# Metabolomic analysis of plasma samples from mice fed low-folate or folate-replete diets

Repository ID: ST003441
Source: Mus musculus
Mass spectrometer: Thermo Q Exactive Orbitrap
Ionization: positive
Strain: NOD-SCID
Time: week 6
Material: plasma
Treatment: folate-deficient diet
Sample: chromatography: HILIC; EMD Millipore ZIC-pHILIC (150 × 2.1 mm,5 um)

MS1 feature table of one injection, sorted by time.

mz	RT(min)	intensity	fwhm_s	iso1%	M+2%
874.119	6.06	2.5e5	13	-	-
206.040	6.06	2.4e5	16	-	-
874.785	6.06	2.3e5	9	-	-
142.086	6.06	2.1e5	25	-	-
814.687	6.06	1.5e5	5	-	-
125.107	6.06	1.5e5	66	-	-
432.105	6.06	1.5e5	14	-	-
158.081	6.06	1.5e5	30	-	-
86.950	6.06	1.4e5	11	-	-
92.008	6.06	1.3e5	16	-	-
162.022	6.06	1.3e5	13	-	-
210.113	6.06	1.2e5	28	-	-
202.180	6.08	1.0e6	29	-	-
833.424	6.08	8.1e5	40	-	-
168.077	6.08	7.4e5	15	-	-
383.217	6.08	6.2e5	102	-	-
184.058	6.08	4.4e5	14	-	-
144.066	6.08	3.0e5	19	-	-
184.108	6.08	2.4e5	14	-	-
150.066	6.08	1.5e5	16	-	-
410.184	6.08	1.5e5	8	-	-
913.473	6.08	1.4e5	7	-	-
878.105	6.08	1.3e5	6	-	-
118.081	6.10	1.2e6	12	-	-
156.077	6.10	4.1e5	20	-	-
86.093	6.10	3.1e5	9	-	-
271.140	6.10	2.3e5	22	-	-
84.508	6.10	2.0e5	34	-	-
763.593	6.10	1.9e5	15	-	-
84.620	6.10	1.2e5	53	-	-
269.124	6.10	1.1e5	6	-	-
226.119	6.10	9.6e4	9	-	-
132.097	6.12	5.8e5	8	-	-
86.075	6.12	2.4e5	13	-	-
215.103	6.12	1.9e5	21	-	-
115.075	6.12	1.8e5	29	-	-
235.050	6.12	1.6e5	12	-	-
228.123	6.12	1.6e5	25	-	-
430.156	6.12	1.6e5	14	-	-
86.951	6.12	1.4e5	32	-	-
147.984	6.12	9.9e4	8	-	-
138.116	6.14	8.1e5	14	-	-
176.066	6.14	5.1e5	12	-	-
872.447	6.14	4.9e5	12	-	-
559.150	6.14	3.2e5	12	-	-
332.096	6.14	2.9e5	12	-	-
834.761	6.14	2.8e5	15	-	-
138.122	6.14	2.7e5	5	-	-
502.158	6.14	2.6e5	13	-	-
747.270	6.16	4.4e5	16	-	-
118.077	6.16	4.3e5	9	-	-
173.129	6.16	3.2e5	12	-	-
138.043	6.16	3.1e5	16	-	-
118.072	6.16	3.1e5	14	-	-
177.088	6.16	2.6e5	15	-	-
159.028	6.16	2.5e5	16	-	-
152.082	6.16	1.5e5	13	-	-
90.066	6.16	1.4e5	18	-	-
393.290	6.16	8.9e4	9	-	-
235.165	6.18	1.2e6	12	-	-
785.586	6.18	1.2e6	87	-	-
199.181	6.18	3.6e5	38	-	-
91.107	6.18	3.2e5	16	-	-
618.182	6.18	2.4e5	13	-	-
231.143	6.18	2.4e5	29	-	-
525.374	6.18	1.1e5	29	-	-
87.175	6.18	1.1e5	20	-	-
212.087	6.20	5.3e5	24	-	-
756.551	6.20	2.8e5	43	-	-
80.049	6.20	2.5e5	27	-	-
203.184	6.20	2.5e5	18	-	-
74.087	6.20	2.1e5	18	-	-
396.168	6.20	2.1e5	39	-	-
804.549	6.20	2.0e5	16	-	-
221.035	6.20	1.9e5	19	-	-
87.093	6.20	1.9e5	15	-	-
136.108	6.20	1.8e5	30	-	-
165.088	6.20	1.6e5	19	-	-
218.138	6.20	1.6e5	11	-	-
380.173	6.20	1.6e5	8	-	-
789.616	6.22	7.0e5	40	23	-
392.287	6.22	5.4e5	394	-	-
185.165	6.22	3.7e5	20	-	-
772.583	6.22	3.2e5	59	-	-
748.272	6.22	3.1e5	16	-	-
814.625	6.22	2.3e5	35	-	-
135.060	6.22	2.0e5	24	-	-
219.174	6.22	1.2e5	20	-	-
178.107	6.22	1.1e5	11	-	-
148.060	6.24	6.4e5	13	-	-
158.118	6.24	3.8e5	101	-	-
131.090	6.24	3.0e5	35	-	-
219.097	6.24	2.5e5	23	-	-
128.071	6.24	2.5e5	19	-	-
236.169	6.24	1.8e5	8	-	-
627.534	6.24	1.7e5	44	-	-
88.039	6.24	1.4e5	13	-	-
136.097	6.26	3.5e5	6	-	-
84.283	6.26	1.8e5	107	-	-
248.149	6.28	7.6e5	15	-	-
